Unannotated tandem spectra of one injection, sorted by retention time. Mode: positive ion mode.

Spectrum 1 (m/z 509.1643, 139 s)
>70%:
509.1649
10-30%:
189.0537 195.0578 495.2396
<10%:
97.0610 120.0825 196.0699 206.9981 498.7381 507.0741

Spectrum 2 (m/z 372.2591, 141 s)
>70%:
327.2046 372.2606
10-30%:
89.0579 165.0880 183.0801 221.1371 265.2046 328.2068 351.1598 352.1698

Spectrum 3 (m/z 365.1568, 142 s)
>70%:
363.1617
10-30%:
365.1584
<10%:
305.1574 306.1601

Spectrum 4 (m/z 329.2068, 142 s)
>70%:
89.0588 133.0851 327.2007
30-70%:
177.1118
<10%:
90.0617 134.0881 178.1152 221.1385 239.1496 283.1764

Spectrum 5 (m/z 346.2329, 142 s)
>70%:
327.2011
30-70%:
89.0587 133.0854
10-30%:
177.1109 328.2042
<10%:
134.0889 221.1367 283.1754 329.2078 344.2279

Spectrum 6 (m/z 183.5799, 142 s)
>70%:
161.0663
30-70%:
139.0513
10-30%:
126.0448 135.0464 145.0153 148.0580 163.0285 181.0361
<10%:
141.9631 159.9702

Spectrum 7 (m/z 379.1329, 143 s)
>70%:
377.1415 379.1314
10-30%:
277.0950 319.1332
<10%:
115.0119 133.0768 221.0653 251.0836 291.1140 320.1364

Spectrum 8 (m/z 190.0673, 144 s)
>70%:
190.0665
30-70%:
161.0662
10-30%:
139.0513
<10%:
104.0299 117.0347 126.0421 157.0816 163.0245 170.0745 177.0452

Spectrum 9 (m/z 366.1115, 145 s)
>70%:
364.1653
10-30%:
106.0631
<10%:
134.0599 234.0768 267.0592 306.1575 322.1216 342.2213 363.1604 366.1136

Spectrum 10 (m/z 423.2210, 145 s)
>70%:
423.2227
10-30%:
421.1646 421.2166
<10%:
89.0604 193.0840 270.0493 277.0100 279.0265 321.0728 405.1690

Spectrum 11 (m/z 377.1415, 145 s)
>70%:
377.1440
10-30%:
319.1360
<10%:
113.0616 193.0238 228.1867 277.9313 284.8433 316.0847 326.0667 347.1685

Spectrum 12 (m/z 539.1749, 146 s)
>70%:
539.1755
10-30%:
537.1879
<10%:
191.0245 286.0588 363.0332 419.2189 420.2404 437.2372 494.2076 499.4436

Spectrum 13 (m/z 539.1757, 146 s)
>70%:
539.1740
10-30%:
419.2278
<10%:
136.0472 234.1461 287.1462 437.2435 494.0075 523.2551 536.1703 537.2488

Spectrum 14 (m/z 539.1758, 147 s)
>70%:
539.1768
10-30%:
419.2264 420.2468
<10%:
277.1365 361.0666 364.0206 477.1876 484.0161 484.8072 537.2324

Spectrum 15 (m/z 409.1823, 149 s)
>70%:
407.1889 409.1831
<10%:
208.0560 231.0926 319.1432 347.9576 363.1662 393.2050 407.1067 407.2819

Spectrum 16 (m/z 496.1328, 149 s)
>70%:
496.1375
30-70%:
106.0292 124.0379 373.0980
10-30%:
251.1405 314.9951 333.0447 363.0159 474.9644
<10%:
374.0732

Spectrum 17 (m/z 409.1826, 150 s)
>70%:
407.1894 409.1843
<10%:
251.0806 349.1838 350.1897

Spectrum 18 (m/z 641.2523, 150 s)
>70%:
371.2281
10-30%:
89.0588 133.0855 156.0108 271.0311 372.2325
<10%:
177.1134 221.1396 272.0339 373.2298

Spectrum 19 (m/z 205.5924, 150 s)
>70%:
161.0655 183.0779
30-70%:
163.0273 189.0443
10-30%:
139.0499 145.0156 181.0387
<10%:
132.0606 148.0567 187.0275

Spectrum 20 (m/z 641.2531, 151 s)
>70%:
371.2283
10-30%:
89.0592 133.0853 156.0105 271.0304 372.2304
<10%:
177.1129 221.1365 327.2031 373.2338

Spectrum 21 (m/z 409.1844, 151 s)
>70%:
407.1886
10-30%:
349.1831 409.1876
<10%:
350.1871

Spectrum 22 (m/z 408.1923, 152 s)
>70%:
408.1912
30-70%:
349.1841
<10%:
350.1867

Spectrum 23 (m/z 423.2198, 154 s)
>70%:
421.1675 423.2223
10-30%:
363.1642
<10%:
142.0877 160.0208 175.1312 227.0592 227.2000 359.2052 364.1689

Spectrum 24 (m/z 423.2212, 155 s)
>70%:
423.2188
30-70%:
421.1669
10-30%:
421.1250 421.2463
<10%:
156.0344 166.0927 202.0133 245.1615 363.1613 391.1980

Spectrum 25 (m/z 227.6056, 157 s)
>70%:
205.0910
30-70%:
161.0646 163.0271 183.0788 207.0536
10-30%:
126.0437 139.0524 174.0701 181.0370 189.0451

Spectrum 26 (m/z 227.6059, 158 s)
>70%:
205.0918
30-70%:
183.0791 207.0549
10-30%:
139.0505 161.0653 163.0272 174.0738 189.0458
<10%:
126.0437 181.0411

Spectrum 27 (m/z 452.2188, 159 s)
>70%:
452.2188
30-70%:
393.2094
10-30%:
394.2137

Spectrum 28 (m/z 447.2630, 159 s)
>70%:
429.2336
30-70%:
103.0376
10-30%:
89.0593 133.0852 177.1119 393.2084 430.2378 447.2639
<10%:
147.0666 235.1171

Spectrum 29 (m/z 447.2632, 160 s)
>70%:
429.2321
30-70%:
103.0388 133.0854 430.2361
10-30%:
89.0583 147.0639 177.1122 235.1165 393.2093 447.2660

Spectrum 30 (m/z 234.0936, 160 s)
>70%:
234.0933
10-30%:
161.0624 183.0787 205.0917
<10%:
139.0457 147.0380 163.0253 174.0748 195.0529 225.0867

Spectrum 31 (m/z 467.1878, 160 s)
>70%:
465.1951
30-70%:
467.1857
10-30%:
407.1877
<10%:
151.0742 189.2359 207.0511 349.1905 363.1571 385.8488 408.1863

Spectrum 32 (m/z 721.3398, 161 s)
>70%:
721.3394
10-30%:
104.9590 165.0565 315.1087 355.2049 580.1933 600.5076 700.3691
<10%:
179.0452 437.2434

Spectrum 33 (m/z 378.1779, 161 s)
>70%:
378.1806
30-70%:
251.0843 316.0753
10-30%:
101.0033 174.0711 209.0018 223.1076 241.0688 253.0306 355.0333

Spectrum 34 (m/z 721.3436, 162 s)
>70%:
721.3339
10-30%:
180.9861 260.0012 375.2052 393.2111
<10%:
421.0810 437.2370 439.1860 499.1958 562.1366

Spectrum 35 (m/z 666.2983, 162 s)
>70%:
569.3184
10-30%:
321.1270 551.3030 570.3191 663.2917
<10%:
188.9485 251.0764 259.0904 543.1534 599.3233

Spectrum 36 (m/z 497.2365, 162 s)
>70%:
497.2366
30-70%:
495.2415
<10%:
89.0607 198.9136 271.0478 320.8982 363.1657 393.2083 399.1180 494.2404

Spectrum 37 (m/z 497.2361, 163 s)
>70%:
497.2357
30-70%:
495.2417
<10%:
106.0270 124.0397 250.0743 373.0979 437.2318 451.2150 494.2411 495.1637

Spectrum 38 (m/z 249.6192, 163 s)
>70%:
227.1045
30-70%:
163.0273 183.0762 205.0910 207.0549 233.0690
10-30%:
124.0377 145.0179 161.0648 189.0411

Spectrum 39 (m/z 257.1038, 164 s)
>70%:
257.1035
30-70%:
160.0473
10-30%:
147.0372 178.9988 182.0602 235.0909 249.0425
<10%:
138.0335 204.0723 205.0165

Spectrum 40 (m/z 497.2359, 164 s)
>70%:
495.2414
10-30%:
437.2363 497.2368
<10%:
438.2400

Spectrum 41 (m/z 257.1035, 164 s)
>70%:
257.1049
30-70%:
147.0380 205.0941
10-30%:
107.8866 148.0555 160.0397 161.0673 174.0768 183.0777 203.0749

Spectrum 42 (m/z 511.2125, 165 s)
>70%:
509.2205 511.2135
<10%:
191.1146 203.0571 365.1512 410.0172 436.4749 451.2124 452.2219 509.7044

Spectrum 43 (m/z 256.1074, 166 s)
>70%:
256.1062
10-30%:
174.0743 183.0797 189.0434 196.0869 225.0874 227.1005
<10%:
138.0312 241.1021 251.0765

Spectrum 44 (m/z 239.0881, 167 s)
>70%:
239.0900
10-30%:
133.0903 137.9627 186.9895 216.0189 237.0369
<10%:
84.9575 147.0656 158.9912 179.0268

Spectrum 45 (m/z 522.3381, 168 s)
>70%:
503.3065 520.3331
30-70%:
89.0588 133.0854
10-30%:
177.1121 504.3103
<10%:
221.1382 271.1304 505.3119 522.3393

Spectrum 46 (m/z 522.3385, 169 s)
>70%:
503.3065 520.3326
30-70%:
89.0590 133.0852
10-30%:
177.1121 504.3094
<10%:
221.1392 271.1302 505.3113 522.3396

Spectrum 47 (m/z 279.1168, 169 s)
>70%:
279.1173
30-70%:
138.0326 147.0365 204.0711
10-30%:
89.0589 160.0464 182.0582 205.0130 205.0702 235.0899

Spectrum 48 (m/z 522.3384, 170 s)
>70%:
503.3067 520.3333
30-70%:
89.0587 133.0853
10-30%:
177.1118 504.3089
<10%:
221.1388 265.1639 505.3098 522.3386

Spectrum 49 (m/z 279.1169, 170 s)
>70%:
279.1177
30-70%:
147.0365 161.0679 182.0575 235.0897
10-30%:
146.0387 204.0749 205.0130 227.1003 257.1015

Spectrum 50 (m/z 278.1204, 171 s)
>70%:
278.1205
30-70%:
168.0545
10-30%:
132.0937 138.0312 155.0452 196.0843 218.0964 227.1088 247.1066 249.1131

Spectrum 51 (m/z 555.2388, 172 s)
>70%:
553.2456
30-70%:
555.2408
10-30%:
437.2328 495.2411
<10%:
154.1484 419.9260 438.2438 451.2126 496.2406 507.0004

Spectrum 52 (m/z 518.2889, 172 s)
>70%:
133.0846 503.3060
30-70%:
89.0585 103.0377 147.0639 177.1119
10-30%:
87.0432 175.0971 265.1642 518.2883

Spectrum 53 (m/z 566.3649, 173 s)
>70%:
564.3588
30-70%:
89.0590 133.0854 547.3329
10-30%:
177.1117 548.3347
<10%:
87.0430 221.1378 549.3401 566.3650

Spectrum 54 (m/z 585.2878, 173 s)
>70%:
585.2888
30-70%:
583.2949
<10%:
145.0935 470.2805 494.9951 583.1876 583.7820

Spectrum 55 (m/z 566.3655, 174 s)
>70%:
564.3589
30-70%:
89.0588 133.0854 547.3326
10-30%:
177.1118 548.3364
<10%:
221.1386 293.1438 549.3387 566.3649

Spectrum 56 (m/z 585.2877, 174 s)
>70%:
583.2935 585.2880
<10%:
275.1086 363.1596 525.2902 569.3201 583.1339

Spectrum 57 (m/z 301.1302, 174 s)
>70%:
147.0359 301.1289
30-70%:
89.0586 160.0448 182.0594 205.0179 235.0910 249.0431 257.1034
10-30%:
222.0157

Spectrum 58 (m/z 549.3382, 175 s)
>70%:
89.0587 133.0854 547.3319
30-70%:
177.1116
10-30%:
221.1375
<10%:
87.0424 134.0886 265.1643 309.1908 503.3060

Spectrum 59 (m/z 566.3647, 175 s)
>70%:
547.3322 564.3588
30-70%:
89.0589 133.0853
10-30%:
177.1117 548.3357
<10%:
221.1375 265.1644 549.3378 566.3653

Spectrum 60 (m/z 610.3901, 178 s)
>70%:
608.3856
30-70%:
591.3598
10-30%:
89.0588 133.0854 177.1118 592.3602
<10%:
87.0431 221.1377 593.3624 610.3895

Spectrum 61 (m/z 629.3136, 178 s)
>70%:
629.3141
10-30%:
627.3172
<10%:
207.0478 295.0667 315.1634 316.1624 525.2936 605.4346 611.1320 613.3376

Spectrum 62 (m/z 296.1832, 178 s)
>70%:
89.0584 133.0851
30-70%:
102.0666 177.1115
10-30%:
80.0536 124.0793 146.0944 155.0993
<10%:
87.0440 142.0916

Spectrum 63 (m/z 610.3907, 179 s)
>70%:
608.3849
30-70%:
591.3581
10-30%:
89.0587 133.0853 177.1114 592.3611
<10%:
87.0428 221.1381 593.3624 610.3906

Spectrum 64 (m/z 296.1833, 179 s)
>70%:
89.0592
30-70%:
133.0853 155.0987
10-30%:
80.0538 102.0668 146.0932 177.1127
<10%:
87.0423 134.0876 221.1388

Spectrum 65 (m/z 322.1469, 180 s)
>70%:
322.1450
10-30%:
160.0396 203.0780 205.0942 221.0717
<10%:
103.0771 147.0344 179.0016 205.0205 207.0529

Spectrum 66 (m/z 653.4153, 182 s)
>70%:
89.0588 133.0857 635.3854 653.4167
30-70%:
177.1124
10-30%:
636.3897
<10%:
87.0428 131.0692 221.1373 637.3969

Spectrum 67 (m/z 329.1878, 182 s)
>70%:
89.0588
30-70%:
133.0855 144.0763 166.0891
10-30%:
177.1113 188.1020
<10%:
102.0670 178.1148 210.1167 221.1403

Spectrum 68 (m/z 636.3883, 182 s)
>70%:
89.0587 133.0852
30-70%:
177.1117 636.3895
10-30%:
87.0426 221.1384 265.1641
<10%:
131.0693 309.1917 353.2178

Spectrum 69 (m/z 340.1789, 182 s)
>70%:
340.1796
<10%:
89.0589 133.0852 166.0898 177.1111 188.1034 251.0781 337.6713 338.1734 338.6651

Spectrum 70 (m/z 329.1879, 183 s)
>70%:
89.0584
30-70%:
133.0847 144.0755 166.0887
10-30%:
177.1123 188.1024
<10%:
134.0898 210.1169 221.1374 283.1768

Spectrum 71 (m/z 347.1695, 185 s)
>70%:
347.1664
<10%:
89.0600 133.0852 161.0469 203.0824 235.0683 308.9370 323.6537 327.1534 345.6636

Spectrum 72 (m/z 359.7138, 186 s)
>70%:
89.0585
30-70%:
133.0855 144.0767 166.0907 177.1133 188.1021 210.1152 232.1283 254.1468 351.2008

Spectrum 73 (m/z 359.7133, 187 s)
>70%:
89.0587
30-70%:
133.0848 144.0783 166.0896 177.1120 188.1032 351.2002
10-30%:
210.1179 251.0794 337.1698

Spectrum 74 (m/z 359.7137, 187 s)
>70%:
89.0585
30-70%:
133.0849 144.0765 166.0905 177.1119 188.1033 351.2027
10-30%:
210.1159 337.1702 351.7040

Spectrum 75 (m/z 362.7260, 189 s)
>70%:
89.0588 133.0855
30-70%:
177.1115
10-30%:
80.0536 102.0671 124.0799 146.0939 155.0987
<10%:
199.1257 221.1387

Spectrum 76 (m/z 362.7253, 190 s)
>70%:
89.0588 133.0851
30-70%:
177.1119
10-30%:
80.0539 102.0669 124.0799 146.0938 155.0988 199.1252 221.1370

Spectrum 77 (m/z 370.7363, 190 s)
>70%:
89.0586 133.0853
30-70%:
177.1117
10-30%:
144.0773 146.0946 155.0988 166.0910 188.1033 199.1282 221.1389

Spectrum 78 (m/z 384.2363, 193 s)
>70%:
89.0584 133.0854
30-70%:
155.0994 177.1119
10-30%:
102.0668 124.0811 146.0933 199.1260 221.1373
<10%:
80.0534

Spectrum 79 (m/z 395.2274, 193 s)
>70%:
89.0587 133.0854
30-70%:
144.0764 166.0886 177.1110 188.1033
10-30%:
210.1178 221.1395 232.1297 395.2223

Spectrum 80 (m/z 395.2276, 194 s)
>70%:
89.0587
30-70%:
133.0849 144.0769 166.0894 188.1038
10-30%:
177.1111 210.1166 221.1380
<10%:
87.0449 124.0807

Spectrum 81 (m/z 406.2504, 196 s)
>70%:
89.0584 133.0850
30-70%:
155.0996 177.1118
10-30%:
80.0534 102.0669 124.0802 146.0917 199.1248 221.1388

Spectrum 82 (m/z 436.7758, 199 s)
>70%:
89.0584 133.0857
30-70%:
166.0897 177.1116
10-30%:
144.0766 155.0993 188.1034 199.1241 221.1394 435.2231

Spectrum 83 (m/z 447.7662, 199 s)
>70%:
89.0583 133.0857 439.2520
30-70%:
166.0904 177.1116 188.1034 210.1151 232.1290 254.1414 439.7549

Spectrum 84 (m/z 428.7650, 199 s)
>70%:
89.0585 133.0858
30-70%:
155.0994 177.1116
10-30%:
102.0680 124.0799 146.0949 199.1261 221.1382
<10%:
134.0887

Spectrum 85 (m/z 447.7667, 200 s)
>70%:
89.0583 133.0849 439.2547
30-70%:
166.0886 177.1121 188.1023 210.1149
10-30%:
144.0789 232.1283 439.7553

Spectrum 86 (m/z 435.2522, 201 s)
>70%:
89.0584 133.0854
30-70%:
103.0367 155.0991 177.1123
10-30%:
87.0444 102.0670 199.1241 221.1397 243.1511

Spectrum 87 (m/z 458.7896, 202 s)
>70%:
89.0587 133.0850
30-70%:
166.0901 177.1114
10-30%:
144.0768 188.1042 199.1248 210.1173 221.1373 457.2336

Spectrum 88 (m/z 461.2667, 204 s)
>70%:
89.0584
30-70%:
133.0856 166.0901 177.1136 188.1052
10-30%:
131.0680 144.0760 210.1158 221.1404 265.1630

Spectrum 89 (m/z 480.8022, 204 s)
>70%:
89.0582 133.0851
30-70%:
177.1120
10-30%:
87.0432 144.0764 166.0903 188.1039 221.1389 243.1520 479.2451

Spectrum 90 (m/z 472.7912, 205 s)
>70%:
89.0585 133.0855
30-70%:
155.0989 177.1115
10-30%:
80.0538 87.0430 102.0665 124.0798 199.1254 221.1388

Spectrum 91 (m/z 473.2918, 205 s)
>70%:
89.0587 133.0848
30-70%:
155.0996 177.1119
10-30%:
80.0525 87.0427 102.0669 124.0810 146.0939 221.1401

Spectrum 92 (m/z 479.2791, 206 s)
>70%:
89.0581 133.0847 177.1124
30-70%:
103.0374 155.1002
10-30%:
80.0543 87.0424 175.0943 199.1254 221.1390

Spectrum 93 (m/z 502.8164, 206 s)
>70%:
89.0587 133.0858
30-70%:
177.1120 221.1389 501.2603
10-30%:
144.0771 155.0975 166.0911 188.1022 210.1153

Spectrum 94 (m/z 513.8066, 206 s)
>70%:
89.0586 133.0855 505.2939
30-70%:
144.0773 166.0909 177.1111 188.1040 210.1146 505.7925
10-30%:
232.1290

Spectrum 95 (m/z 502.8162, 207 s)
>70%:
89.0587 133.0855
30-70%:
177.1125
10-30%:
144.0772 166.0906 188.1053 199.1265 210.1161 221.1373 501.2660

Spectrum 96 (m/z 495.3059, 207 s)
>70%:
89.0586 133.0853
30-70%:
177.1117
10-30%:
80.0536 102.0672 134.0885 146.0935 155.0988 199.1266 221.1396

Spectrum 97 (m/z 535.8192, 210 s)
>70%:
89.0589 133.0852 527.3068
30-70%:
166.0892 177.1113 188.1027 210.1160 254.1421 527.8077 535.8219

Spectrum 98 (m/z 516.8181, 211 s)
>70%:
89.0581 133.0854 177.1115
30-70%:
221.1377
10-30%:
80.0534 146.0950 155.0968 199.1281 243.1536 265.1682

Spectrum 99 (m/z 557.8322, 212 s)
>70%:
133.0848 549.3178 557.8251
30-70%:
89.0581 177.1123 549.8215
10-30%:
166.0908 188.1033 254.1422 546.8394

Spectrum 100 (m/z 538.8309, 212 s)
>70%:
89.0584 133.0852
30-70%:
177.1115
10-30%:
80.0539 124.0810 155.0993 199.1266 221.1395 243.1508 265.1653

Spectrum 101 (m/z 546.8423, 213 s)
>70%:
89.0584 133.0854 177.1116
30-70%:
188.1029 221.1388
10-30%:
103.0393 199.1254 232.1270 243.1525 545.2864

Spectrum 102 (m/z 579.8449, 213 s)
>70%:
89.0578 133.0839 579.8430
30-70%:
177.1117 571.3324 571.8339
10-30%:
188.1040 221.1395 232.1306 276.1540

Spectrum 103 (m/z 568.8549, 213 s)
>70%:
89.0590 133.0847
30-70%:
177.1121 567.2993
10-30%:
144.0777 166.0890 210.1154 221.1393 232.1316 254.1422

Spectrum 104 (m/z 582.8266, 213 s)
>70%:
582.8256
10-30%:
89.0585 133.0851 571.3348 571.8365 579.8444 580.3423 580.8443
<10%:
177.1125 188.1024

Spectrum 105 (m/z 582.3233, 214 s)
>70%:
582.3234
10-30%:
571.3334 579.8472
<10%:
89.0586 133.0855 144.0779 177.1107 571.8356 579.3151 580.3440

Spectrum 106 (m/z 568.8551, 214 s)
>70%:
89.0585 133.0849 177.1121
30-70%:
188.1030 221.1384
10-30%:
144.0758 166.0884 210.1158 232.1307 567.3000

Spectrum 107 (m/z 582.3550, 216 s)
>70%:
89.0588 133.0850 177.1122
30-70%:
221.1392
10-30%:
155.0983 199.1261 243.1507 265.1650
<10%:
87.0426 102.0670

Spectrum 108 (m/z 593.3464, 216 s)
>70%:
89.0589 133.0855
30-70%:
177.1128 188.1029
10-30%:
144.0787 166.0893 210.1160 221.1383 232.1302 593.3452

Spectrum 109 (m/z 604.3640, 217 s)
>70%:
89.0590 133.0855 177.1110
30-70%:
221.1389
10-30%:
155.0993 199.1246 243.1526 265.1655 601.8601 602.3605

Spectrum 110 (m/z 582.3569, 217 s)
>70%:
89.0588 133.0844 177.1124
30-70%:
199.1246
10-30%:
87.0419 102.0672 155.0982 221.1378 243.1519 265.1684

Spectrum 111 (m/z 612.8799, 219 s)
>70%:
133.0858
30-70%:
89.0585 177.1105
10-30%:
87.0426 188.1014 199.1290 210.1187 221.1403 243.1512 611.3295

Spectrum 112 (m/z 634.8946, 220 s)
>70%:
89.0585 133.0854
30-70%:
177.1108 633.3386
10-30%:
87.0427 188.1021 210.1148 221.1381 254.1424 634.8917

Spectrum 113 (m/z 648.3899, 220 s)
>70%:
133.0858
30-70%:
89.0589 177.1121 221.1371 645.8851 646.3867
10-30%:
199.1241 265.1638 637.3722 646.8885

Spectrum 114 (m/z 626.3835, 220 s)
>70%:
133.0854 623.0318
30-70%:
89.0590 177.1120
10-30%:
199.1260 221.1386 243.1523 624.0352
<10%:
102.0670 117.0904

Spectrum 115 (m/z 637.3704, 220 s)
>70%:
133.0845
30-70%:
89.0585 177.1120
10-30%:
166.0877 188.1006 210.1176 221.1389 634.3468
<10%:
243.1499 254.1397

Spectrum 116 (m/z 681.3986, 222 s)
>70%:
89.0583 133.0856
30-70%:
177.1117 188.1037
10-30%:
210.1152 221.1364 232.1315 276.1536 679.4153 681.3968

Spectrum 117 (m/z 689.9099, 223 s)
>70%:
177.1113 689.9078
30-70%:
89.0582 133.0840
10-30%:
87.0425 166.0896 221.1384 681.3958 687.4379 687.9333

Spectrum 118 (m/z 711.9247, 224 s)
>70%:
711.9260
30-70%:
89.0582 709.9510
10-30%:
133.0855 144.0759 177.1131 221.1409 703.4078 709.4441
<10%:
700.9326

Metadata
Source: Homo sapiens
MS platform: maXis impact HD
This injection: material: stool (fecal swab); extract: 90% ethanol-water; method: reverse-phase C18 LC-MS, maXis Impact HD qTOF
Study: American Gut Phase 1 - Metabolomics
Tags: human, stool, fecal, metabolome
